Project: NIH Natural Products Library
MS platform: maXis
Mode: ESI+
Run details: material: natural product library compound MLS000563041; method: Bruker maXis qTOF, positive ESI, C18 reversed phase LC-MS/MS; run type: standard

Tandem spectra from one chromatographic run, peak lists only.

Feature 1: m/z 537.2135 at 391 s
144.9600:100 324.7169:64 474.7628:52 218.9712:51 216.9772:48 386.1586:48 145.0113:47 516.8586:47 322.0540:46 140.8592:45 162.9738:43 280.8232:42 371.1443:42 171.0599:39 371.1712:37 481.9975:37 365.1375:36 422.2705:36 243.1690:35 325.0971:35 281.0500:34 315.7773:34

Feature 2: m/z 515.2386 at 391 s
143.0159:100 115.0211:55 137.0120:20 110.9726:17 117.0195:16 144.9418:16 451.1350:15 145.0100:15 116.0248:14 133.0848:13 188.2288:13 133.0274:13 135.0250:12 223.0097:12 250.9993:12 371.1721:12 415.2288:12 430.1883:12 161.0177:12 301.2083:12 443.7383:12 411.3042:12

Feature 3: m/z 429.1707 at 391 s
311.2961:100 95.0893:68 356.1648:65 371.1583:56 279.2944:49 387.1800:41 312.2927:40 372.1458:37 427.3409:37 372.1765:34 394.7119:33 207.8624:32 359.1458:32 421.9147:22 385.1775:19 149.1167:18 426.2264:17 339.2283:13 403.1831:5

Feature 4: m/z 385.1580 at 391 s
132.8805:100 252.9612:100 253.2145:85 214.8878:32

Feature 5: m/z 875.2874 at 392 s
537.3955:100 538.3945:56 613.1910:24 213.0276:24 870.5615:23 539.3774:20 130.1031:20 462.8050:20 364.1266:18 425.1341:18 644.8656:18 362.9048:18 540.3973:18 371.1465:17 759.9267:17 347.0144:17 363.2195:17 463.8932:17 505.2238:16 719.3221:16 462.0860:16 491.3892:16

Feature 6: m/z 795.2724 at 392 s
534.8912:100 255.0932:71 795.2617:71 628.3406:69 687.3203:69 322.0009:67 463.1311:67 538.3906:66 420.1429:64 505.8062:64 472.7231:61 537.3942:59 492.4713:57 731.3804:56 299.0090:54 625.3359:54 793.5340:54 698.2477:52 385.1624:51 371.1525:49 573.8642:49 714.3217:49

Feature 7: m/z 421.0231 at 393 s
365.1080:100 366.1132:47 188.1553:36 150.0589:35 323.0553:31 281.0971:31 130.0397:30 350.0671:30 171.0445:29 419.2826:29 134.0303:28 159.0219:28 187.0731:28 367.1310:27 186.0699:26 243.0700:26 275.0634:24 174.0746:23 157.0628:23 160.0425:23 348.0952:23 213.0444:22

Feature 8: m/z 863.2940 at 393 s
537.3956:100 349.1758:74 538.3948:40 349.2206:28 796.5358:22 538.4386:22 204.0667:21 350.1808:19 580.3283:19 129.9921:19 287.0883:19 351.1789:17 343.1366:16 347.1966:16 441.1433:16 539.3965:14 718.3008:14 795.5258:14 303.9368:14 351.2133:14 538.4921:14 772.8591:14

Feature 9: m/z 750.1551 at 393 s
711.3613:100 709.3788:91 710.3937:44 472.1607:35 487.1776:27 235.1273:26 237.1182:26 693.3372:26 437.2476:25 342.2192:24 524.9766:24 560.2623:24 475.7961:24 507.1678:24 547.7314:24 331.1035:23 538.3881:22 637.2774:21 713.3486:21 237.1642:20 242.9614:20 712.1531:19

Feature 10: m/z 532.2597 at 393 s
162.9689:100 433.2946:96 234.9899:94 365.1380:84 529.3378:84 409.0958:82 421.2982:82 210.1559:80 110.9767:76 113.9824:76 226.9505:74 371.1793:74 386.1865:70 457.3116:70 115.0207:68 532.2615:68 465.1335:66 449.3029:58 371.1460:54 385.1741:50 144.0137:46 375.2202:24

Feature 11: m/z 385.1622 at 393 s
106.0797:100 285.2299:83 132.9886:68 253.3036:66 204.0156:64 264.8418:54 277.1237:54 202.9963:49 129.9830:46 327.0851:44 298.3074:41 367.7059:41 319.9898:17 339.7569:14

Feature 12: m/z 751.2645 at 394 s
709.3767:100 711.3697:68 710.3784:54 693.3430:37 712.3824:28 570.3083:28 538.3793:23 365.1514:22 694.3586:22 147.1186:22 749.2832:22 484.9215:22 537.3947:22 289.8501:21 695.3196:21 737.8699:20 396.3116:20 438.1138:19 317.0346:18 536.6741:18 219.0952:18 288.9190:17

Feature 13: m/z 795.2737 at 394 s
537.3792:100 167.0826:48 733.2386:48 217.0789:46 723.7788:46 707.4923:45 237.9741:44 360.9099:44 753.3638:44 230.9981:42 538.3722:41 538.4184:40 371.1642:39 241.9605:38 385.1703:37 537.3105:35 538.4877:33 435.1485:32 439.1517:31 692.3963:31 701.7654:31 778.3077:31

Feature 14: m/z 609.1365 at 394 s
498.3188:100 255.2363:96 538.4122:83 454.7106:81 537.3798:81 607.3167:81 498.0966:79 371.1602:75 333.3164:72 355.1707:72 565.1536:72 285.7074:66 606.4354:66 371.2292:64 403.1478:64 211.0571:62 241.1377:62 367.9044:62 432.1024:62 493.0325:60 538.3768:55 199.0851:53

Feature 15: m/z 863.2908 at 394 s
537.3922:100 538.3936:21 539.4068:21 349.1873:17 371.1564:16 353.1032:14 493.0863:14 348.2853:14 537.4550:13 200.7905:13 350.1897:13 367.7746:12 395.1422:12 354.1287:12 358.8937:11 287.0547:11 284.0934:10 511.2234:10 317.2047:10 217.1053:10 351.1910:10 301.2226:9

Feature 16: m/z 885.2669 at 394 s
883.5994:100 283.2670:43 251.1353:38 481.1204:35 607.1548:31 442.1514:29 534.2700:29 620.6565:29 374.2995:27 368.1220:26 372.1693:26 623.7146:26 371.1610:26 538.3947:26 395.1990:25 371.3558:23 537.3933:23 538.0536:23 270.9693:22 439.1558:22 161.0159:21 759.1819:20

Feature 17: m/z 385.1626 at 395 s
142.9387:100 121.0608:96 383.3487:92 281.1441:78 295.2019:76 227.0347:71 126.9536:61 165.0617:59 198.1568:59 201.8638:59 324.3232:55 294.6887:33 315.0252:24

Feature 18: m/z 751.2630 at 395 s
709.3801:100 711.3713:94 710.3752:76 711.4423:51 695.3400:41 631.4482:40 647.4675:40 331.1401:34 437.1274:32 175.1083:31 385.1626:31 624.7743:30 685.0479:30 351.0720:29 412.1613:29 538.4212:29 632.4388:28 711.3043:27 537.3919:27 584.0073:27 580.2858:26 489.1869:25

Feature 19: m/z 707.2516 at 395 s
600.8748:100 538.4033:98 525.2910:96 343.6754:94 670.7872:94 371.1606:92 624.7693:88 194.1153:87 517.3259:85 629.2296:85 209.8418:83 526.3004:83 537.3817:83 213.9353:81 685.3084:81 403.1921:77 216.9179:75 450.2910:73 697.8173:71 520.9219:67 216.9882:65 462.8232:65

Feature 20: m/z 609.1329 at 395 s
606.4083:100 128.9527:74 371.1696:74 385.1784:64 383.1577:63 348.9161:60 232.9930:59 221.0766:58 323.2274:58 325.1661:53 319.2180:51 325.2558:51 301.2090:50 543.2695:49 588.1558:49 537.3664:47 605.3373:47 538.3803:46 309.2024:45 325.7944:45 180.9476:43 326.9666:43

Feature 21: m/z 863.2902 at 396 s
537.3908:100 538.3905:35 173.0862:18 220.9316:18 229.0298:18 300.9224:18 230.0555:17 456.1424:15 470.1566:15 495.2760:15 132.9910:15 349.1913:15 771.4717:15 539.4019:14 112.0761:14 346.1593:14 351.1652:14 311.9348:14 120.9863:13 312.3362:13 540.3926:13 541.4109:12

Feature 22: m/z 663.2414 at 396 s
481.2784:100 309.1944:78 351.2546:67 133.0644:64 483.2797:64 391.1581:59 264.0846:56 660.3945:56 311.2942:53 381.7137:53 394.0092:53 263.8905:51 641.7170:48 406.2550:47 408.1707:46 439.1394:46 496.2420:46 573.2974:46 636.3186:46 320.8698:44 486.1848:44 560.4276:44

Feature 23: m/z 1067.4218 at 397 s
553.3667:100 313.1814:42 554.3713:38 537.3782:26 555.3767:20 226.9487:19 102.0679:19 314.1919:16 322.9590:16 556.4017:14 661.7660:14 538.4049:14 265.9508:13 386.8833:13 385.1768:12 397.0809:12 460.2235:12 331.1871:12 554.8583:12 631.4280:12 542.1844:11 617.2403:11

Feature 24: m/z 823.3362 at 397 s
537.3918:100 538.3983:54 539.3976:19 540.4091:14 494.8995:13 362.9131:12 135.0070:11 539.2780:11 311.2461:11 309.1150:10 526.4378:10 629.7637:10 382.2660:10 602.7984:10 158.9630:9 384.2063:9 446.4979:9 533.3461:9 238.1185:9 376.8686:9 401.6708:9 600.2698:9

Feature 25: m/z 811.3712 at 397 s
537.3919:100 297.2400:44 298.2441:25 539.4002:25 753.5500:17 538.3995:17 389.1768:15 512.3763:14 263.9875:13 599.3552:13 128.9414:13 226.9747:12 292.9249:12 523.8245:12 255.9365:12 216.8299:11 388.8666:11 128.9572:11 226.9491:11 754.0909:11 471.1496:11 528.7459:11

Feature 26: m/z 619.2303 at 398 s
537.3940:100 462.8744:78 240.9591:76 578.3200:73 411.1461:71 468.7722:69 538.4033:66 241.9655:64 403.1799:62 438.2389:60 491.9991:57 579.3398:57 409.2127:53 107.9678:52 335.1067:52 287.1425:50 369.1960:50 487.7947:48 601.5675:48 615.3824:48 535.5914:47 186.9426:45

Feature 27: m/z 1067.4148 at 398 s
553.3720:100 554.3827:42 313.1819:27 555.3909:25 537.3839:23 538.3851:21 555.3553:13 320.8806:12 263.1964:12 551.3981:12 809.5034:11 553.4713:11 225.7559:10 314.1825:10 403.1719:10 442.8675:10 557.3503:9 554.4504:9 217.9446:9 404.2956:9 549.1767:9 318.9974:8

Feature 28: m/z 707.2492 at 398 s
537.3829:100 158.9665:61 175.1240:61 517.2125:61 622.8999:61 210.9185:59 641.4698:58 128.9504:53 538.4109:53 705.4982:46 195.0480:43 191.0467:41 371.6513:41 603.4092:41 619.4277:41 173.0809:38 540.4293:37 387.1220:34 468.4534:33 308.8770:32 693.6121:27 243.0546:23

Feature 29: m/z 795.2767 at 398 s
278.1984:100 279.0987:100 371.1627:98 538.3909:96 226.9476:92 562.5073:92 575.8210:90 597.1871:86 303.1914:84 132.9932:80 507.2533:80 281.1874:78 289.9078:78 435.8299:78 329.1515:76 103.9119:71 216.9236:71 539.4073:69 577.3216:67 659.4026:65 723.8326:65 793.4391:65

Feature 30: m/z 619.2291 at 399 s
537.3956:100 577.3416:89 240.9594:81 579.3367:76 241.9665:68 263.2059:64 242.9515:60 328.3323:60 514.7810:60 409.1288:59 409.1614:59 135.0024:54 152.9917:54 249.0176:53 616.5464:53 154.9501:52 245.0168:52 516.9100:50 265.9641:49 183.0340:48 453.1595:48 564.4971:48

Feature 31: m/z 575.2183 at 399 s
393.2056:100 222.9421:65 345.2161:64 394.6974:60 539.2925:59 242.9486:57 240.9581:56 312.2938:56 514.5372:56 557.3699:55 414.8247:52 107.0785:51 521.0269:49 355.4152:46 394.1994:46 477.2394:45 529.3554:45 371.1724:44 535.5000:44 525.7714:42 533.6364:42 521.6995:41

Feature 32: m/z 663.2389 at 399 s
178.9508:100 151.0874:90 339.9153:77 542.6347:74 333.9278:68 436.3292:63 515.2959:61 575.0627:61 240.9682:55 184.8967:53 429.0388:53 503.2188:52 537.3950:52 440.1290:48 265.9193:47 660.8609:45 385.1952:44 162.0457:42 547.4951:42 563.5045:42 649.9470:39 577.3559:37

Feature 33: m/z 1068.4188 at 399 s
553.3666:100 554.3719:30 555.3640:18 537.3953:13 552.3864:12 249.9733:11 538.3749:10 106.9590:9 416.7036:9 262.9509:9 313.1814:8 156.9509:8 538.4071:8 542.4400:8 175.0347:8 129.9560:8 313.2230:8 556.3621:8 709.0032:8 360.9560:7 254.0966:7 270.9796:7

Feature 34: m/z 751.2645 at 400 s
709.3676:100 711.3716:72 710.3762:41 693.3497:32 693.3615:31 233.1908:29 712.3795:27 452.0120:25 537.3985:25 706.9220:21 695.3408:21 388.8122:21 537.4730:20 606.6656:19 375.1863:18 632.5646:18 387.1891:18 538.4036:18 289.0955:17 729.7411:17 264.2046:17 240.9620:16

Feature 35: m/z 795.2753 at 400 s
537.3896:100 793.5244:45 508.1913:38 366.2806:32 366.7073:32 442.4368:32 373.0810:30 143.0698:29 708.9766:28 516.0778:27 145.1028:26 263.0154:26 538.3752:26 132.9888:25 636.6006:24 358.9434:24 653.9718:24 284.8978:23 457.8788:23 649.2926:22 365.8922:22 374.1731:21

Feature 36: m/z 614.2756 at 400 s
240.9540:100 177.1078:75 134.0928:61 403.1965:61 612.2128:58 198.9844:56 577.3468:54 216.9796:53 245.0168:51 287.0484:51 220.9821:50 434.1991:50 501.9695:50 371.1686:46 467.2917:46 329.1036:44 157.0058:43 409.1477:43 352.2816:40 147.9698:39 284.2699:39 369.6785:39

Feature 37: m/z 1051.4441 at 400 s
537.3954:100 538.3975:37 539.3962:12

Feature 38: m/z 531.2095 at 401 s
143.0178:100 230.9232:65 459.2089:64 349.1757:62 398.9057:60 238.0361:58 369.2886:58 275.1072:56 157.1032:54 277.2173:54 524.7092:53 278.9332:49 529.3697:49 473.4344:47 237.0147:46 297.0309:46 352.1960:46 123.1150:45 296.2361:45 420.6870:45 196.0002:42 517.9473:42

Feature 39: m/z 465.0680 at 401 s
297.0336:100 353.1022:100 298.0502:36 409.1545:33 335.1075:27 283.0634:25 297.9474:22 312.0634:22 325.1042:20 373.1540:20 129.9947:19 195.0096:19 167.0342:18 216.9828:18 285.0560:18 299.0502:18 315.1318:18 410.1628:17 128.8716:16 269.0488:16 354.1031:16 231.7405:15

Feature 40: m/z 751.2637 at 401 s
709.3727:100 711.3842:66 537.4056:44 710.3894:43 234.0762:36 713.3815:29 135.0164:27 693.3495:27 712.3819:26 686.1854:22 344.7063:21 471.0686:21 695.3918:21 382.0373:20 695.3508:19 235.1589:19 331.1552:19 441.2951:19 483.2501:19 608.3145:18 668.7797:18 694.2587:18

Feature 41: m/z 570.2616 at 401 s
173.1206:100 369.1472:98 567.2915:93 539.8478:87 487.0992:82 232.8963:78 310.2820:76 318.8240:75 133.0831:73 444.4364:73 568.3486:73 128.9530:71 261.1147:58 370.1267:51 566.6133:47 372.9003:25 253.3011:18 527.8276:18 174.0804:9 260.2841:9 338.9843:9 361.3043:9

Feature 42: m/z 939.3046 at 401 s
425.2158:100 537.3839:53 426.2323:44 328.8919:40 469.2216:40 206.0824:36 262.9221:36 243.9372:31 184.8887:30 323.7829:30 488.8446:30 541.5000:28 421.3158:26 538.4016:26 546.4111:26 329.1987:24 336.9280:24 355.1829:24 369.1319:24 306.8837:22 365.1772:22 421.2382:22

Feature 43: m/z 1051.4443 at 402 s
537.3948:100 538.3978:35 539.3965:12

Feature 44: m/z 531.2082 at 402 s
349.1859:100 212.1839:65 105.0051:62 311.2888:61 370.2449:60 373.9616:60 388.3713:60 447.0751:60 509.1971:60 226.9481:58 184.1749:56 314.7890:56 216.9768:55 215.1338:54 188.0685:52 399.1187:52 143.0215:50 520.0373:48 521.8180:48 133.0646:46 325.0661:46 518.7083:46

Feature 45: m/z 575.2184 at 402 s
440.0749:100 135.0348:95 227.1220:95 288.9231:84 240.9633:76 532.5062:69 573.3455:69 168.9275:65 416.0013:65 241.9518:64 409.1510:64 520.8364:62 222.9497:60 242.9620:60 461.2453:56 540.2361:55 544.2867:53 436.3045:51 443.1909:51 226.9601:49 537.6440:45 362.0498:44

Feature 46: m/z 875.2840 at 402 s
537.3952:100 538.3936:39 361.1736:36 189.1258:34 362.1796:20 134.0721:10 539.3936:10 302.2847:9 359.2453:9 283.2676:8 537.4570:8 512.8143:8 226.9571:8 341.2488:8 190.1266:8 184.8886:7 487.7009:7 133.0669:7 274.0616:7 120.1168:7 189.1673:7 451.0269:6

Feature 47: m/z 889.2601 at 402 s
537.3935:100 538.4021:37 226.9472:14 173.0551:11 376.1895:10 371.1593:9 389.1539:9 376.3517:9 451.7203:9 425.2096:9 451.2256:8 264.9072:8 422.0676:8 488.6947:8 288.8284:8 377.1707:8 535.3668:8 540.3902:8 377.2673:7 140.9164:7 370.7126:7 418.9373:7

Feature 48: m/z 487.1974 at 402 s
329.0539:100 411.6974:97 428.6640:87 241.1784:80 480.9033:78 305.1604:72 109.8539:62 409.8096:61 484.4801:59 362.1899:55 384.1524:55 396.2135:55 408.3363:55 205.7967:53 369.2502:53 383.1661:52 425.3369:52 351.9867:50 295.2190:48 400.7267:48 419.1899:48 367.1345:47

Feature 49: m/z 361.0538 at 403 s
133.0646:100 189.1288:36 138.9318:36 235.0546:34 119.0959:24 283.2676:22 138.8309:14 151.1119:14 105.0799:9 256.0930:9 247.3027:7

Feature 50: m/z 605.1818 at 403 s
537.3941:100 354.1633:14 361.9211:14 537.5287:14 538.3918:14 537.3331:13 570.3477:13 356.9780:12 602.1937:12 411.1201:12 539.3889:12 386.1874:12 383.1389:10 367.0621:10 401.3246:10 226.9571:9 425.0988:9 435.3156:9 539.7412:8 603.3943:8 556.4872:7 542.0046:6

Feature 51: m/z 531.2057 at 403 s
143.0149:100 216.9797:77 381.0263:54 414.1440:53 135.0278:52 173.7994:50 379.2141:49 163.0201:48 349.1805:46 105.0028:43 529.1312:43 385.1672:42 198.9732:40 422.0021:40 484.3441:38 191.0360:37 221.1923:37 229.8144:33 106.9940:32 144.0141:32 161.0188:32 191.1873:32

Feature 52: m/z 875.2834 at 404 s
537.3924:100 361.1765:50 362.1740:21 539.3987:21 357.1494:16 538.3994:14 358.1452:13 273.1101:12 364.3292:12 421.0500:12 648.0914:11 771.6495:10 537.4731:10 348.3108:10 363.1601:10 399.8864:10 427.2845:10 362.2921:10 529.5570:10 215.8642:9 220.9289:9 363.1335:9

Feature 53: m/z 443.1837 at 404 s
300.6777:100 358.2952:88 267.1665:86 216.9943:80 240.1348:80 317.1770:74 184.8804:73 420.0255:69 349.6753:67 173.1048:65 326.1649:63 420.4499:49 257.1291:45 308.6956:24 150.0251:20 351.2812:20 289.7016:18 238.1834:16 193.0245:10

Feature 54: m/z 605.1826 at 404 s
537.3895:100 538.4052:27 404.2043:22 439.1025:22 603.3369:22 259.9388:21 538.4518:21 570.3683:21 162.9337:20 208.9377:20 298.9167:20 265.9642:18 546.3594:18 569.9388:17 107.9680:16 603.4346:16 369.2163:15 389.2048:15 486.7562:15 403.1686:14 539.3900:14 298.0743:14

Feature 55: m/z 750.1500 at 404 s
709.3794:100 711.3794:62 710.4070:34 695.3453:34 693.3446:26 712.3911:22 654.3231:21 637.2989:20 107.9700:19 182.9910:19 584.2197:18 694.3538:17 631.4297:16 421.1888:16 411.8911:15 681.0747:15 326.8806:14 670.7262:13 521.2360:13 710.9070:13 380.7699:13 632.4196:13

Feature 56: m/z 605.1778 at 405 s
537.3895:100 140.1025:28 538.3934:26 135.0209:24 479.8344:24 539.3759:24 603.4305:22 188.9869:21 583.3541:21 493.4579:20 249.0082:19 538.4887:19 179.1745:18 433.1175:18 371.2070:17 552.9246:17 490.4076:17 570.3713:16 184.8777:15 540.4025:15 537.3255:15 560.1364:14

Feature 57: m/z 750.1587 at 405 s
709.3752:100 711.3751:93 710.3856:69 537.3992:59 539.4082:47 653.3177:47 308.1329:41 538.3803:40 653.6259:39 339.0463:38 712.3889:38 693.3369:36 385.2023:35 259.9580:34 328.1449:33 519.2675:32 694.3630:32 261.0567:32 578.3607:31 545.4016:30 135.0070:29 473.3215:29

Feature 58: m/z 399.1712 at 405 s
173.0943:100 175.1243:100 388.7848:94 369.3610:90 247.0461:86 167.0984:74 260.2277:70 179.1452:68 279.2056:68 287.1092:68 175.0190:62 107.9535:60 143.0936:54 352.3583:54 361.0771:46 396.1104:46 186.0459:36 243.1512:18 266.7389:10

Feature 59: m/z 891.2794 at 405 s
537.3952:100 538.3993:69 200.8558:30 390.2893:25 270.9960:24 569.1361:24 576.9687:23 379.9121:23 371.1610:21 376.1817:21 539.4082:21 299.9362:21 507.1331:21 871.1813:21 376.3153:19 378.2110:19 733.3425:19 135.0047:19 385.1750:18 404.1963:18 482.2003:18 537.2967:18

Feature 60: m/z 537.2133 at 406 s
369.1985:100 184.8857:82 385.1675:82 375.6682:80 384.9130:80 253.0157:75 254.9982:75 272.8333:75 520.4589:75 116.9875:71 388.8080:71 415.7736:71 483.9978:71 156.0669:69 283.0697:68 371.2144:66 384.2300:66 235.9951:65 447.5123:65 476.7349:65 277.3064:63 234.9903:62

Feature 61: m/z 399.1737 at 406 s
394.7209:100 283.2539:91 312.3006:91 278.1389:75 158.0999:73 254.8457:73 275.9785:66 330.3258:66 217.1079:62 215.1336:59 301.0710:59 178.9001:57 137.0729:55 231.9644:55 239.0225:48 393.3066:43 395.7457:41 124.0086:32 317.9215:30 220.0746:18 314.1199:9

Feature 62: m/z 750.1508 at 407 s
709.3771:100 711.3795:71 537.3808:44 712.3757:34 710.3845:32 537.4138:23 693.3380:22 385.1931:18 233.0812:18 538.4190:17 573.2692:17 708.7590:17 164.9902:16 256.0641:16 427.8110:15 694.3435:15 393.3105:14 684.8972:14 158.9660:14 347.9721:14 387.1733:14 663.4570:14

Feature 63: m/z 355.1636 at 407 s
114.0825:100 353.3057:79 198.8074:77 314.2910:71 99.0622:62 320.1362:50
